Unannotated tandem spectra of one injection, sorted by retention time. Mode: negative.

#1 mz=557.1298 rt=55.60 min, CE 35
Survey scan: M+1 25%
163.147 2
349.209 6
350.084 2
412.864 2
439.412 4
457.312 5
469.285 2
470.210 4
513.084 100
514.247 27
539.365 7
540.221 2

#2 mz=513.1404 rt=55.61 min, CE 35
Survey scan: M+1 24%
163.031 64
187.017 4
325.213 6
349.173 100
469.194 53

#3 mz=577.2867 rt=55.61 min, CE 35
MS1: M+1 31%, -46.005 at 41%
269.259 6
283.039 5
297.321 5
300.356 5
319.074 5
373.193 7
389.080 11
399.295 13
400.278 5
407.949 4
447.394 5
487.278 14
489.335 7
493.155 5
497.196 3
505.094 6
513.824 3
531.487 100
533.129 11
535.509 7
543.074 10
549.585 8
554.580 10
559.567 4

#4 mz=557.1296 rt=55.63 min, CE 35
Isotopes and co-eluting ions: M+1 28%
163.189 2
349.133 4
457.320 2
469.299 3
471.026 5
513.140 100
514.116 50

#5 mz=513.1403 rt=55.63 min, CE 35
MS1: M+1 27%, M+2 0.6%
163.024 63
187.047 3
325.235 6
349.159 100
469.187 63

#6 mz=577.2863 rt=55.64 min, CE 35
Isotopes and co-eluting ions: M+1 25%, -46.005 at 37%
282.960 5
301.277 4
323.923 10
346.979 17
357.225 7
371.192 5
389.226 5
396.301 10
397.465 4
399.240 20
409.063 6
413.279 13
423.182 3
431.321 10
447.049 7
491.113 6
492.935 3
497.391 4
517.112 9
531.263 100
533.395 13
535.357 4
549.484 4
554.887 20
555.741 38
558.356 8
559.302 36
561.804 9

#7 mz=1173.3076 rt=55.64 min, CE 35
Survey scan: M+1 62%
403.139 18
547.277 6
597.118 14
625.087 38
846.260 27
865.600 42
1010.289 21
1011.028 21
1011.710 13
1026.513 12
1110.846 17
1129.259 36
1154.402 100
1155.472 13

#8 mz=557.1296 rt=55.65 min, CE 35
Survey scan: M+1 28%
471.220 3
473.267 4
513.281 6
514.259 8
515.196 100

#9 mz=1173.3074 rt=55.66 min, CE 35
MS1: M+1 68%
480.931 20
564.036 20
684.807 36
864.540 26
903.531 73
969.367 50
1011.215 100
1084.157 82
1111.577 44
1153.042 18
1153.920 43
1155.565 25

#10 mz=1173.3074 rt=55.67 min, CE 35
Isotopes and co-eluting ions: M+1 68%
341.106 22
911.401 28
921.121 64
948.359 49
952.327 39
979.474 39
1044.149 48
1053.454 37
1072.233 37
1084.719 28
1088.381 62
1111.062 25
1130.425 100
1156.296 70

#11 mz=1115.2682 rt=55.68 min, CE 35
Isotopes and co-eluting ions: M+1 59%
428.722 18
600.278 25
703.306 18
824.294 11
858.414 100
903.449 48
923.319 21
929.044 9
951.407 23
1029.306 14
1057.548 8

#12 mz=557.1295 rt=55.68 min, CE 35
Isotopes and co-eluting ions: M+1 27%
473.283 5
513.153 4
514.626 15
515.274 100

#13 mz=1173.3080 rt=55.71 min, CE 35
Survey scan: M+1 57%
605.356 24
638.965 33
875.445 17
998.879 81
1011.701 100
1053.798 25
1085.469 86
1130.109 45
1142.327 72
1155.604 12

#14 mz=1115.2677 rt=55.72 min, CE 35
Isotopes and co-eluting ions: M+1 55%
492.061 26
500.425 35
561.344 54
600.615 22
663.546 100
708.464 22
720.453 17
826.375 20
842.318 62
936.177 13
1012.975 39
1029.430 20
1053.477 15
1071.747 70
1084.485 21
1096.030 55
1098.334 60

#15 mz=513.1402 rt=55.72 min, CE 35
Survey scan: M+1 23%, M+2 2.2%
163.028 77
164.060 19
186.972 4
325.086 7
326.189 2
349.174 100
350.143 55
469.208 40
470.224 53

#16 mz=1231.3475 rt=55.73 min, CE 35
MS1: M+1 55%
569.245 9
877.329 39
1000.065 19
1037.669 7
1055.737 22
1093.507 13
1097.203 21
1101.396 14
1151.055 7
1186.740 100
1187.486 18
1212.185 9
1213.040 23
1216.597 18

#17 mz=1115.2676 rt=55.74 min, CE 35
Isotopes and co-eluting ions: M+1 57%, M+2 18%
386.971 26
469.326 22
547.300 41
557.906 94
575.378 35
760.584 31
903.808 14
928.232 41
935.264 30
940.444 91
1014.299 26
1027.523 36
1030.486 45
1072.093 80
1098.441 100

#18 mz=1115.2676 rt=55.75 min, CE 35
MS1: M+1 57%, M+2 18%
726.535 28
737.383 17
791.066 43
827.002 16
832.536 42
835.662 42
878.902 56
908.810 47
937.860 11
965.900 31
989.373 32
1015.304 37
1031.112 27
1042.930 16
1056.870 18
1073.397 100
1089.616 18
1099.609 53

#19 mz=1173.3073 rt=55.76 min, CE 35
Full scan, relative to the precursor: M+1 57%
901.852 57
1112.841 63
1115.380 100
1141.788 63

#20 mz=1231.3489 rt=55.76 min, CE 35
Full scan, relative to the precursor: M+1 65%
399.286 10
416.297 14
469.299 18
526.741 12
529.149 36
615.414 7
681.281 13
691.216 7
1037.668 15
1119.671 38
1153.140 6
1182.776 17
1187.194 100
1187.850 23
1211.807 34
1213.333 6

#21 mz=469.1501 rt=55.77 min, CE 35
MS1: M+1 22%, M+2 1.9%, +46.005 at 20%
143.106 3
144.955 65
163.029 39
187.040 11
203.103 2
289.152 3
307.150 3
325.098 4
349.228 100
409.226 7
427.014 2
450.196 11
451.403 2

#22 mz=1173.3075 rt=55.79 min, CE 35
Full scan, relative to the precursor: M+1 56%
527.483 32
748.976 24
880.803 20
905.071 17
999.369 28
1005.167 19
1044.624 24
1071.398 18
1087.393 18
1115.325 41
1131.126 100
1156.868 19
1158.663 64

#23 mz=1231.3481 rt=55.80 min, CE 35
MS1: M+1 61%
579.110 9
588.044 10
630.140 8
685.719 16
937.728 19
1010.429 5
1055.820 7
1080.456 5
1187.636 33
1192.833 17
1212.015 63
1214.385 100

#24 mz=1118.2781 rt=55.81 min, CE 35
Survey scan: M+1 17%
708.349 100
809.142 59
845.582 29
955.850 65
970.785 22
985.655 19
1000.279 14
1030.140 94
1085.462 16
1099.569 69
1100.445 27

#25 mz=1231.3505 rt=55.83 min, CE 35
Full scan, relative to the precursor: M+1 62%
470.130 10
485.186 18
486.126 15
514.712 39
617.397 34
667.782 25
828.450 20
932.193 28
954.578 33
1069.936 12
1081.848 30
1146.039 44
1174.339 27
1187.459 100
1188.186 64
1211.593 12
1214.164 89

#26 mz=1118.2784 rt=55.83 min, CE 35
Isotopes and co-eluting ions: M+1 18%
423.289 22
875.347 62
929.247 58
992.439 48
1073.369 95
1086.673 100
1099.229 57

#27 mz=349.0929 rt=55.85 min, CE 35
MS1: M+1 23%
116.976 6
119.049 11
120.991 2
145.055 100
162.975 49
187.062 5
203.086 3
289.079 5
307.131 4
331.096 3

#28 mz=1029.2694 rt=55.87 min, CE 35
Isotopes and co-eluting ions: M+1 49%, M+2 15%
617.307 2
703.303 6
755.494 3
821.066 4
834.771 4
849.316 3
886.915 2
890.584 3
909.261 4
941.445 4
943.425 6
983.269 4
985.187 100
1011.261 6

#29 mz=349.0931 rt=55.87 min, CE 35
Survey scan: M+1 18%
116.992 9
119.034 12
120.993 4
144.970 100
160.995 3
163.023 44
187.024 4
289.206 5
307.191 6
331.184 3

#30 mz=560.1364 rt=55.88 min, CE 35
474.014 2
514.124 4
515.447 13
516.208 100

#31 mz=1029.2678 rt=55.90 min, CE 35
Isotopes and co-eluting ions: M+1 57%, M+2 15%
661.302 11
699.314 17
754.445 6
883.386 5
967.723 6
985.270 100
992.763 16
1011.188 6

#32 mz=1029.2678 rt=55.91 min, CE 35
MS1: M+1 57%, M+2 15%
327.312 6
592.776 3
848.462 5
854.062 10
866.210 6
897.072 14
898.199 14
930.522 10
958.127 53
968.478 10
985.640 19
986.308 100
1014.059 26

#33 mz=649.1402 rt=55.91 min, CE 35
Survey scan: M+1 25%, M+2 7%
241.053 7
254.065 34
272.178 100
306.229 5
375.257 28
415.417 12
418.467 15
419.444 8
427.185 8
434.405 8
437.250 7
471.124 4
473.463 11
487.286 22
498.937 6
508.122 5
517.112 23
544.109 4
546.994 22
562.813 4
563.552 5
577.449 4
587.181 13
588.426 4
589.445 23
591.576 9
604.336 14
630.262 20

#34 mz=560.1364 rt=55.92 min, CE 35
514.129 4
515.334 20
516.175 100

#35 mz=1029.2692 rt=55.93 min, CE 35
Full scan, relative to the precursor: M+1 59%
363.027 2
588.557 6
941.944 2
986.258 100
1000.117 3

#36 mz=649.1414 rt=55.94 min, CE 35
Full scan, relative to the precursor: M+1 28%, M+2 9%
185.050 9
210.224 13
254.009 6
272.162 100
273.152 4
280.243 4
313.257 58
323.019 6
363.136 10
375.232 42
466.435 7
473.475 9
479.141 8
487.213 36
522.086 5
533.195 6
546.962 10
562.802 17
586.307 5
588.405 8
599.057 6
604.377 17
605.441 23
606.267 9
607.287 32
612.224 6
630.097 9
631.193 31

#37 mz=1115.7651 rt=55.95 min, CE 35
469.480 15
513.122 28
556.912 60
708.233 29
830.709 100
1022.142 33
1056.134 49
1097.004 46

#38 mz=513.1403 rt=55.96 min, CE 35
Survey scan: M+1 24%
163.025 24
163.991 14
165.053 5
186.996 8
309.248 3
326.310 3
327.244 11
349.107 20
350.217 38
351.227 95
367.016 3
369.146 100
469.489 5
470.193 14
471.234 19

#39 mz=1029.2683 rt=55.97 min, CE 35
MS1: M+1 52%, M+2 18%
439.253 6
540.389 4
545.191 6
585.183 12
616.856 3
647.413 5
655.248 11
685.461 5
690.968 8
724.478 4
752.135 4
809.437 13
827.720 9
843.498 7
852.085 6
855.401 26
899.461 4
911.475 4
925.485 10
945.137 8
954.965 4
971.317 5
985.062 8
986.728 62
987.342 100
1008.170 8
1012.079 8
1013.174 11

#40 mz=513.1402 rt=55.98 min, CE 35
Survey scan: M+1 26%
147.020 2
163.005 15
164.059 7
164.998 4
187.074 7
309.219 5
327.253 9
349.067 9
350.239 20
351.164 84
367.107 2
369.168 100
470.336 8
471.305 14

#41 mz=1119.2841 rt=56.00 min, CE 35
331.361 19
415.184 21
545.273 13
573.440 67
661.660 38
673.177 52
679.149 25
691.377 34
765.025 34
775.280 46
793.279 59
798.193 47
833.402 16
860.775 25
880.970 16
906.865 44
973.191 35
1013.355 19
1019.580 60
1031.544 69
1032.601 12
1041.301 100
1057.211 71
1073.450 38
1075.228 25
1087.721 15
1088.745 48
1101.371 46

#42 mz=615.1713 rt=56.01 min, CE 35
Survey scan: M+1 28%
307.234 13
313.302 2
349.208 7
389.162 2
425.218 28
427.164 100
451.241 5
469.221 89
471.129 46
509.158 32
513.161 8
553.085 5
571.078 14
596.791 2
597.488 3

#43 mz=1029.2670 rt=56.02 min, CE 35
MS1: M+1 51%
636.281 3
794.781 2
801.584 5
809.071 2
855.248 7
868.196 2
901.101 2
945.041 4
953.324 4
965.354 3
966.667 7
984.962 4
985.915 4
987.023 100
1012.466 3
1013.449 3
1014.426 4

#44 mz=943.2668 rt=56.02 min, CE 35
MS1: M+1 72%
291.107 20
307.291 35
395.196 14
427.331 51
471.062 15
548.415 14
587.293 23
617.259 25
635.110 41
703.496 18
749.478 30
779.334 100
857.063 13
867.495 18
883.514 42
899.402 86
907.260 40
913.650 50
925.370 48

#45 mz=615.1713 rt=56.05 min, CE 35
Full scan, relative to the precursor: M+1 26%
307.196 15
313.199 4
349.232 6
425.133 29
427.305 100
451.180 4
469.154 84
471.080 51
509.185 35
513.069 6
553.252 5
555.114 4
571.212 17
597.324 8

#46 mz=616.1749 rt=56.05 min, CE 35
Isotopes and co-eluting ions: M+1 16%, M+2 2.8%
307.103 7
308.219 9
312.946 8
314.046 2
339.257 2
349.162 6
350.211 4
390.332 3
425.122 14
426.192 21
427.229 37
428.153 100
452.126 9
469.304 36
470.203 86
471.338 25
472.236 38
509.154 5
510.308 42
514.010 8
554.044 6
556.272 5
571.248 3
572.129 16
597.286 4
598.346 16

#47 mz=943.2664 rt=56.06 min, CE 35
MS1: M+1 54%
299.182 32
357.287 12
425.281 17
450.288 25
587.416 52
607.176 17
617.169 26
705.500 36
736.973 12
748.450 17
765.041 56
779.210 85
809.459 65
855.618 21
899.252 100
900.705 16
911.475 71
925.468 76

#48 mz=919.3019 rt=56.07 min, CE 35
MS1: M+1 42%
317.208 4
365.327 5
375.257 18
383.305 4
387.228 3
393.407 6
401.300 14
544.937 4
563.223 5
587.026 6
588.380 3
615.119 5
649.343 55
673.491 6
681.357 4
699.315 19
715.310 11
739.443 4
743.274 100
757.208 13
785.287 73
793.172 26
795.314 5
835.315 22
851.113 3
875.254 76
889.345 4
901.329 4

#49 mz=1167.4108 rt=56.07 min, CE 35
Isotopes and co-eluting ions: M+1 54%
459.239 17
495.161 24
621.534 69
684.378 24
772.828 15
831.503 15
856.313 51
893.955 12
991.324 47
995.341 32
1007.011 42
1022.875 73
1023.486 71
1047.427 16
1065.495 35
1079.195 100
1107.666 25
1123.770 20
1149.568 20

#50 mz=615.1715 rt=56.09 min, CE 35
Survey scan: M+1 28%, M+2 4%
307.118 7
308.288 8
311.252 3
313.204 10
314.171 7
325.152 3
339.162 4
349.245 3
350.126 3
425.091 9
426.152 18
427.244 37
428.179 92
452.251 4
469.263 27
470.179 100
471.119 19
472.123 43
509.205 6
510.253 29
514.223 7
554.202 7
555.176 3
556.317 8
571.392 2
572.258 13
597.320 9
598.371 16

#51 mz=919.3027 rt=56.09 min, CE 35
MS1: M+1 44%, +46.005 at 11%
269.056 6
291.094 3
315.204 4
359.134 7
375.217 12
387.293 5
393.137 4
399.131 4
401.267 12
419.287 4
485.129 3
577.438 3
609.499 3
615.251 4
649.280 53
699.349 18
715.272 7
725.393 5
743.338 100
757.288 8
785.237 72
793.193 34
795.237 14
835.277 24
851.269 11
875.342 86
877.360 8
901.240 6

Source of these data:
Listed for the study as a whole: Petroselinum crispum, blank sample
MS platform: LTQ-FT (Thermo Fisher Scientific)
Sample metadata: treatment: greenhouse grown; cultivar: Paramount; organism: Petroselinum crispum
Data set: LC-MS analysis of parsley
Repository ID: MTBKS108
